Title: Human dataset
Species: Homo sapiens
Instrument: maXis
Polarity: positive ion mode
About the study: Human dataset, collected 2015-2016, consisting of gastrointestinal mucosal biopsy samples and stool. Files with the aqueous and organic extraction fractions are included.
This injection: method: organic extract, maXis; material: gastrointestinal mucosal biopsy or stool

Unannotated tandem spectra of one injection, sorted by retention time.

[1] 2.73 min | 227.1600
(114.0838, 100) (115.0869, 23) (123.0721, 13) (220.1011, 13) (114.1227, 13) (135.9387, 12) (136.0917, 12) (97.0770, 12) (195.8436, 12) (109.0419, 11) (171.0234, 11) (103.0492, 11) (139.0020, 11) (203.1286, 11) (131.0723, 10) (187.9611, 10) (201.9376, 10) (120.0826, 10) (150.9750, 10) (181.9838, 10) (146.0722, 10) (172.9759, 10) (168.9502, 10) (100.9195, 9) (125.0912, 9) (208.9603, 9) (119.0740, 9) (153.9003, 9) (125.0509, 9) (185.0102, 9) (108.0335, 9) (153.9471, 9) (175.0131, 9) (169.9516, 8) (133.0986, 8) (186.9647, 8)

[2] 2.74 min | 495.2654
(120.0748, 100) (219.1370, 48) (175.1093, 28) (244.0794, 21) (243.1198, 21) (233.1518, 20) (247.1300, 17) (357.1557, 17) (186.1135, 15) (215.1260, 15) (271.1601, 13) (226.0693, 10) (214.1066, 10) (121.0775, 9) (288.1863, 8) (261.1443, 8) (343.1417, 7) (220.1401, 7) (158.0833, 6) (169.0871, 6) (185.1542, 6) (280.1129, 5) (456.2184, 5) (156.1045, 4) (387.2502, 4) (484.2566, 4)

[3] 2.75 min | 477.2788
(199.1691, 100) (284.1084, 97) (155.0726, 56) (227.1625, 43) (397.1854, 25) (218.1370, 23) (256.1142, 22) (369.1909, 19) (285.1114, 16) (147.1042, 15) (300.1390, 14) (331.2147, 12) (129.0949, 11) (200.1718, 11) (187.0602, 9) (440.2236, 8) (468.2181, 8) (243.1190, 7) (127.0791, 7) (130.0798, 6) (228.1665, 6) (200.1271, 6) (268.1497, 5) (398.1870, 5) (215.1257, 5) (355.1416, 5) (197.1162, 5) (156.0734, 4) (157.1234, 4) (211.1317, 4)

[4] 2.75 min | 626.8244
(120.0741, 100) (233.1508, 77) (341.1371, 56) (623.9992, 38) (261.1445, 34) (129.0949, 18) (201.1128, 15) (234.1329, 14) (313.1455, 13) (228.1205, 13) (157.1256, 12) (227.1608, 12) (270.1295, 11) (285.0054, 11) (329.1396, 11) (258.1299, 11) (173.1194, 11) (156.0032, 11) (227.0914, 11) (255.1043, 11) (343.1529, 10) (335.1741, 10) (410.1773, 10) (342.1394, 10) (216.1236, 10) (155.0721, 10) (240.1203, 10) (448.2478, 10) (185.1173, 10) (159.0670, 9) (175.1126, 9) (183.0534, 9) (215.1251, 9) (332.1750, 9) (200.1265, 9) (242.1369, 9)

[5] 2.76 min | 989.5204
(989.5187, 100) (175.1081, 12) (603.2809, 10) (501.2886, 8) (325.1400, 5) (297.1339, 5) (659.3313, 5) (204.0748, 5) (120.0791, 4) (575.2834, 4) (227.1476, 4) (674.3423, 4) (987.3701, 4) (169.0874, 4) (203.0738, 4) (461.2196, 4) (610.7604, 4) (242.1691, 4) (432.2110, 4) (604.2698, 4) (280.1309, 4) (578.2835, 4) (896.6981, 4) (214.1055, 4) (244.0782, 4) (199.0948, 3) (536.2372, 3) (215.1245, 3) (159.0830, 3) (415.2197, 3) (577.2903, 3) (247.0966, 3) (600.2574, 3) (680.2927, 3) (694.3721, 3) (533.2679, 3)

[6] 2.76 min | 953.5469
(953.5461, 100) (614.3091, 57) (227.1574, 36) (397.1834, 27) (383.1399, 24) (201.1131, 24) (204.0733, 23) (279.1188, 23) (720.2708, 23) (172.1008, 23) (155.0737, 22) (616.3304, 22) (213.1494, 21) (274.0725, 21) (727.3751, 21) (398.2006, 21) (263.1240, 20) (155.9999, 19) (364.1330, 19) (413.2127, 19) (284.1041, 19) (947.3817, 19) (129.0973, 19) (316.1115, 18) (298.1189, 18) (655.3135, 18) (615.3123, 18) (403.1317, 17) (228.1671, 17) (514.2267, 17) (686.2538, 17) (287.0025, 16) (580.8130, 16) (515.2639, 16) (258.0947, 16) (337.1447, 16)

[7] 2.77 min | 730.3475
(169.0882, 100) (211.1330, 82) (240.1212, 77) (730.3481, 64) (282.1661, 62) (141.0950, 62) (297.1398, 60) (183.1387, 60) (673.8073, 51) (246.1678, 36) (147.1047, 35) (368.2099, 34) (396.2020, 31) (347.2102, 29) (353.1969, 29) (418.2435, 25) (129.0952, 25) (674.3101, 23) (509.2763, 22) (549.2772, 21) (674.8060, 20) (286.1070, 20) (382.2241, 19) (130.0790, 17) (410.2170, 17) (203.0747, 16) (271.1620, 16) (403.1426, 16) (304.0809, 16) (298.1410, 16) (325.2063, 16) (200.0927, 15) (481.2880, 14) (104.0477, 14) (170.0914, 13) (385.1671, 13)

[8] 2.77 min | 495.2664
(120.0752, 100) (219.1377, 57) (261.1457, 36) (244.0795, 30) (175.1093, 30) (247.1298, 29) (200.1290, 28) (233.1520, 28) (228.1213, 27) (202.0728, 25) (204.1244, 23) (357.1578, 23) (186.1133, 21) (315.1479, 19) (317.1991, 18) (375.1839, 16) (129.0961, 16) (271.1593, 15) (173.1201, 15) (243.1206, 15) (214.1061, 15) (121.0792, 15) (215.1255, 13) (155.1094, 13) (270.1318, 12) (287.1571, 12) (185.0444, 11) (185.1559, 11) (127.0807, 11) (297.1387, 11) (205.1266, 10) (462.2216, 10) (201.1162, 10) (327.1805, 9) (169.0886, 9) (262.1081, 9)

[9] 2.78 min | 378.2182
(120.0750, 100) (219.1374, 21) (279.1554, 11) (121.0771, 7) (103.0478, 6)

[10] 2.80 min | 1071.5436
(1071.5446, 100) (446.2565, 69) (447.2598, 18) (279.1127, 13) (461.2171, 9) (428.2448, 9) (680.3536, 8) (248.1577, 8) (479.2266, 7) (251.1197, 7) (593.3204, 7) (330.1782, 6) (392.1956, 5) (495.1997, 5) (462.2216, 4) (626.2922, 4) (359.1869, 4) (594.3262, 4) (348.1335, 4) (120.0789, 3) (282.1429, 3) (793.4390, 3) (349.2019, 3) (681.3546, 3) (598.2970, 3)

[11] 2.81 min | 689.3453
(251.1178, 100) (129.1021, 100) (212.1009, 86) (446.2562, 52) (343.1721, 47) (110.0707, 45) (238.1147, 45) (184.1088, 40) (397.2067, 40) (279.1144, 38) (414.2312, 37) (203.1373, 36) (237.1348, 33) (593.3154, 33) (183.1463, 32) (371.1861, 30) (216.0969, 29) (206.0989, 29) (187.0712, 29) (283.1358, 29) (258.1036, 27) (387.2006, 27) (215.1366, 27) (447.2607, 26) (599.3456, 25) (104.0551, 25) (207.1118, 25) (167.0793, 24) (158.0969, 24) (120.0794, 24) (175.1134, 24) (468.1858, 23) (325.1467, 23) (329.1539, 23) (159.0741, 23) (201.0873, 22)

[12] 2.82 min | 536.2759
(251.1184, 100) (120.0799, 73) (206.0976, 58) (446.2562, 44) (248.1578, 38) (104.0522, 29) (233.1624, 21) (147.1112, 17) (181.0959, 17) (279.1132, 16) (252.1210, 14) (349.2032, 14) (282.1412, 14) (130.0642, 13) (129.1011, 13) (428.2443, 13) (132.0791, 12) (230.1479, 12) (447.2603, 12) (171.1107, 11) (207.1075, 11) (201.1202, 9) (130.0837, 9) (330.1773, 9) (199.1058, 8) (158.0951, 8) (261.1564, 8) (105.0686, 7) (121.0824, 7) (348.1868, 6) (249.1615, 6) (245.1259, 6) (331.1894, 5) (173.1263, 5) (300.1498, 5) (185.0910, 5)

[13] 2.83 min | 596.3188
(201.1205, 100) (229.1153, 35) (185.0892, 32) (129.1010, 31) (173.1266, 25) (183.1109, 23) (167.0788, 16) (387.1819, 14) (157.0961, 14) (240.1320, 14) (300.1501, 13) (404.2469, 13) (316.1390, 13) (258.1396, 11) (276.1523, 11) (503.3125, 10) (280.1610, 10) (104.0533, 9) (202.1223, 9) (315.1979, 9) (147.1116, 9) (228.1683, 9) (426.2287, 9) (211.1051, 8) (242.1483, 8) (138.0910, 8) (187.0685, 8) (298.1169, 7) (214.1515, 7) (156.1001, 7) (405.2494, 7) (196.1423, 6) (298.1734, 6) (197.1253, 6) (155.1191, 6) (311.1680, 6)

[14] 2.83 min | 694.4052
(213.1574, 100) (185.1630, 80) (531.7877, 28) (227.1002, 28) (129.1013, 22) (199.1047, 21) (214.1609, 19) (237.1205, 13) (532.2902, 12) (588.3278, 10) (230.1475, 9) (231.1676, 9) (136.0756, 9) (329.1538, 9) (186.1656, 8) (326.2386, 8) (155.0807, 8) (183.1465, 7) (466.2431, 7) (387.1940, 7) (606.3154, 6) (327.2412, 6) (326.1762, 6) (416.7070, 6) (221.0899, 6) (344.1846, 6) (532.7889, 6) (379.1591, 5) (390.1610, 5) (605.2496, 5) (340.1852, 5) (507.2405, 5) (199.1390, 5) (330.1557, 5) (407.7057, 5) (171.1448, 5)

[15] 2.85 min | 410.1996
(120.0782, 100) (251.1142, 73) (206.0943, 57) (279.1624, 20) (130.0619, 16) (104.0508, 16) (158.0920, 14) (132.0774, 13) (105.0668, 9) (252.1166, 9) (121.0811, 8) (207.0974, 7) (203.1122, 7) (279.1073, 4)

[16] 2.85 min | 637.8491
(227.1690, 100) (199.1748, 74) (326.2343, 33) (136.0722, 19) (175.1137, 14) (228.1720, 14) (284.1316, 13) (171.1444, 13) (199.1393, 11) (344.1727, 11) (256.1362, 10) (213.1539, 10) (200.1775, 10) (159.0872, 9) (387.1888, 7) (327.2378, 6) (590.2861, 6) (404.2130, 6) (263.1307, 6) (425.2993, 5) (230.1068, 5) (425.6998, 5) (185.1599, 5) (385.1766, 5) (286.1419, 4) (312.2191, 4) (277.1453, 4) (125.0678, 4)

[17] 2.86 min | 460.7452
(201.1176, 100) (129.0996, 49) (156.0969, 29) (141.0992, 18) (120.0779, 16) (205.0898, 13) (242.1794, 11) (177.0966, 11) (229.1108, 10) (202.1213, 9) (375.2125, 9) (130.1014, 7) (183.1086, 7) (184.0913, 6) (214.1789, 5) (270.1709, 4)

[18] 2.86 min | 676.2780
(120.0777, 100) (267.1417, 83) (295.1344, 63) (166.0807, 31) (424.1747, 20) (300.1091, 20) (364.1388, 17) (346.1333, 16) (129.1012, 16) (263.0942, 16) (217.0748, 16) (277.1081, 15) (121.0816, 15) (296.1338, 15) (253.1125, 15) (511.1979, 15) (130.0837, 14) (201.1145, 13) (251.1161, 13) (103.0528, 13) (255.1126, 12) (167.0836, 12) (387.1833, 12) (470.2101, 11) (251.0903, 11) (246.0864, 11) (269.1439, 11) (297.1373, 11) (110.0646, 11) (254.1136, 11) (172.0715, 11) (187.0861, 10) (426.2300, 10) (171.0702, 10) (199.0683, 10) (268.1438, 10)

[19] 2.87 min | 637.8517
(227.1703, 100) (199.1754, 75) (326.2354, 41) (171.1445, 21) (228.1738, 20) (199.1394, 17) (136.0720, 16) (213.1542, 14) (175.1144, 13) (256.1382, 12) (344.1743, 12) (200.1784, 12) (387.1889, 11) (159.0887, 11) (284.1335, 11) (286.1464, 11) (404.2138, 11) (425.3026, 10) (327.2370, 9) (303.1701, 8) (230.1098, 7) (185.1603, 7) (590.2900, 7) (312.2194, 6) (425.7066, 6) (235.1383, 6) (385.1779, 6) (263.1313, 6) (591.2911, 6) (277.1468, 5) (261.1195, 5) (269.1172, 5) (112.0851, 5) (119.0784, 5) (125.0685, 4) (367.1707, 4)

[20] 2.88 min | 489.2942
(229.1490, 100) (120.0785, 33) (233.1580, 20) (230.1517, 15) (263.1302, 10) (183.1448, 9) (261.1500, 8) (110.0701, 6) (234.1589, 5)

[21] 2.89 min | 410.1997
(120.0769, 100) (130.0608, 29) (251.1121, 29) (279.1508, 29) (121.0787, 24) (263.1359, 23) (158.0943, 19) (351.1627, 18) (295.1265, 18) (174.0858, 17) (261.1464, 17) (245.1216, 17) (298.1809, 16) (231.1451, 16) (358.2005, 16) (187.1032, 15) (198.0978, 15) (141.0746, 15) (179.1028, 15) (221.1646, 15) (225.0928, 15) (249.0648, 15) (104.0502, 14) (221.1084, 14) (177.0880, 14) (177.1228, 14) (186.0334, 14) (369.6634, 14) (140.0871, 13) (184.1486, 13) (129.1009, 13) (158.0401, 13) (166.0889, 13) (175.0733, 13) (196.0969, 13) (273.1805, 13)

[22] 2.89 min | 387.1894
(255.1137, 100) (183.0581, 53) (387.1901, 38) (256.1183, 18) (181.0796, 17) (123.0369, 15) (195.0925, 12) (197.0726, 11) (138.0630, 11) (179.1004, 9) (253.1325, 7) (120.0810, 7) (172.9868, 7) (125.0199, 6) (110.0690, 6) (221.1070, 5) (141.0840, 5) (165.0457, 5) (117.0683, 5) (181.0516, 5) (308.6788, 5) (213.1043, 5) (147.1115, 5) (213.1391, 5) (197.0467, 5) (123.1169, 4) (151.0670, 4) (385.2114, 4) (225.0725, 4) (113.0571, 4) (237.1097, 4) (152.9762, 4) (291.1487, 4) (153.0858, 4)

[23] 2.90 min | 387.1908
(255.1154, 100) (183.0581, 87) (387.1913, 52) (195.0979, 36) (181.0798, 35) (197.0738, 28) (199.1255, 24) (130.0766, 22) (136.0701, 19) (309.9417, 18) (138.0628, 18) (123.0402, 17) (165.0491, 17) (179.0977, 17) (231.0837, 17) (323.1392, 17) (225.0598, 16) (327.1691, 16) (228.0135, 16) (319.8495, 16) (237.1026, 16) (172.9836, 14) (215.0944, 14) (130.0485, 14) (182.0511, 13) (161.0004, 13) (329.0185, 13) (242.1778, 13) (134.1087, 12) (198.1235, 12) (359.1577, 12) (107.0842, 12) (226.8234, 12) (270.1314, 12) (122.0673, 12) (126.0213, 12)

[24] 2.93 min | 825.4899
(486.2452, 100) (284.1183, 54) (397.1992, 33) (487.2462, 30) (227.1705, 27) (369.2058, 17) (599.3254, 16) (825.4886, 14) (155.0779, 11) (199.1758, 10) (623.3618, 8) (256.1258, 7) (285.1215, 6) (370.2061, 6) (600.3287, 6) (300.1478, 5) (736.4450, 5) (468.2350, 5) (340.2529, 5) (398.2005, 5) (211.1394, 4) (510.2808, 4) (488.2500, 4) (243.1280, 4)

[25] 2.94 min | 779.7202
(212.0980, 100) (159.0732, 93) (760.8710, 92) (129.1000, 80) (203.1343, 78) (132.0995, 70) (761.3725, 64) (290.1634, 54) (283.1350, 44) (131.0792, 34) (183.1098, 33) (254.1448, 32) (238.1145, 30) (467.1767, 27) (167.0764, 25) (213.1003, 24) (201.1195, 23) (761.8738, 22) (258.1044, 22) (110.0702, 22) (272.1546, 20) (228.1675, 20) (645.8444, 19) (703.3610, 19) (185.1234, 17) (645.3035, 17) (209.0974, 17) (371.1834, 16) (448.2072, 16) (465.2354, 16) (621.6220, 16) (485.2609, 16) (183.1457, 15) (184.1042, 15) (712.6777, 15) (414.2240, 15)

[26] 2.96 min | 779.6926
(212.0903, 100) (129.0955, 65) (131.0749, 61) (760.8497, 45) (290.1526, 34) (159.0675, 33) (244.1532, 31) (110.0660, 31) (283.1274, 30) (761.3453, 30) (183.1393, 28) (185.1175, 28) (203.1258, 26) (201.1129, 26) (167.0724, 24) (547.3090, 23) (132.0943, 23) (325.1659, 22) (237.1213, 22) (736.3889, 22) (130.0960, 21) (199.1711, 20) (254.1346, 20) (157.1258, 20) (213.0919, 19) (761.8433, 19) (287.1252, 19) (183.1020, 18) (272.1455, 18) (143.1144, 18) (184.0967, 17) (258.0956, 17) (403.2295, 17) (120.0743, 16) (240.0768, 16) (342.1513, 16)

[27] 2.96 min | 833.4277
(247.1296, 100) (702.3393, 78) (833.4267, 65) (186.1141, 56) (243.1196, 55) (456.2192, 54) (357.1601, 53) (360.2084, 52) (603.2766, 51) (214.1076, 48) (248.1330, 47) (219.1376, 45) (703.3459, 40) (244.0761, 40) (558.2601, 38) (220.1403, 35) (390.1809, 35) (685.3224, 35) (586.2538, 34) (343.1422, 33) (233.1521, 30) (411.1998, 29) (325.1336, 28) (429.2275, 28) (120.0736, 27) (344.1447, 27) (657.3263, 27) (604.2897, 25) (489.2417, 25) (175.1071, 25) (361.2094, 24) (504.2140, 23) (261.1477, 23) (686.3228, 23) (457.2094, 22) (575.2841, 22)

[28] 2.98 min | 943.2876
(318.1078, 100) (279.0663, 39) (461.1370, 28) (608.1785, 26) (199.0718, 23) (251.0752, 20) (465.1507, 19) (479.1455, 18) (392.1284, 17) (319.1101, 16) (626.1844, 15) (348.0734, 14) (943.2900, 14) (330.1211, 14) (495.1160, 14) (221.0735, 13) (598.1940, 13) (466.1547, 12) (609.1823, 12) (171.0822, 12) (120.0596, 11) (393.1313, 10) (581.1851, 9) (580.1854, 9) (627.1863, 9) (282.0932, 9) (494.1544, 8) (348.1250, 8) (496.1223, 8) (300.1000, 7) (261.1118, 7) (665.2344, 7) (495.1656, 7) (331.1231, 6) (217.0930, 6) (201.0887, 6)

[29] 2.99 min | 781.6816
(244.1202, 100) (212.0644, 95) (546.7438, 62) (325.1285, 52) (199.1443, 43) (623.2396, 39) (603.7725, 38) (186.0891, 38) (736.3008, 38) (570.2267, 37) (725.3645, 33) (227.1335, 33) (412.1769, 30) (547.7468, 28) (524.1835, 27) (284.1437, 27) (245.1235, 26) (569.2449, 26) (453.1611, 26) (547.2440, 26) (511.2662, 26) (357.1842, 25) (519.7235, 24) (768.3593, 24) (213.1178, 23) (299.1198, 23) (200.0665, 22) (507.1602, 22) (520.2252, 21) (470.2483, 21) (612.2896, 20) (505.7292, 20) (296.1457, 19) (313.1276, 19) (640.3164, 19) (413.1795, 18)

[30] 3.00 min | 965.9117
(244.1211, 100) (296.1425, 90) (385.1735, 57) (726.2819, 47) (201.0869, 45) (314.1487, 43) (357.1852, 41) (965.9145, 37) (839.3431, 34) (513.2096, 30) (727.2836, 24) (313.1289, 23) (708.2750, 20) (453.1619, 19) (470.2473, 18) (526.2015, 18) (627.2298, 18) (736.3020, 18) (524.1891, 18) (840.3471, 17) (623.2361, 17) (414.1583, 17) (286.1241, 16) (200.0662, 16) (325.1276, 16) (297.1447, 15) (183.0805, 15) (570.2205, 14) (185.0941, 14) (495.2006, 14) (402.1947, 13) (245.1231, 13) (342.1146, 13) (821.3395, 13) (849.3639, 12) (455.1743, 12)
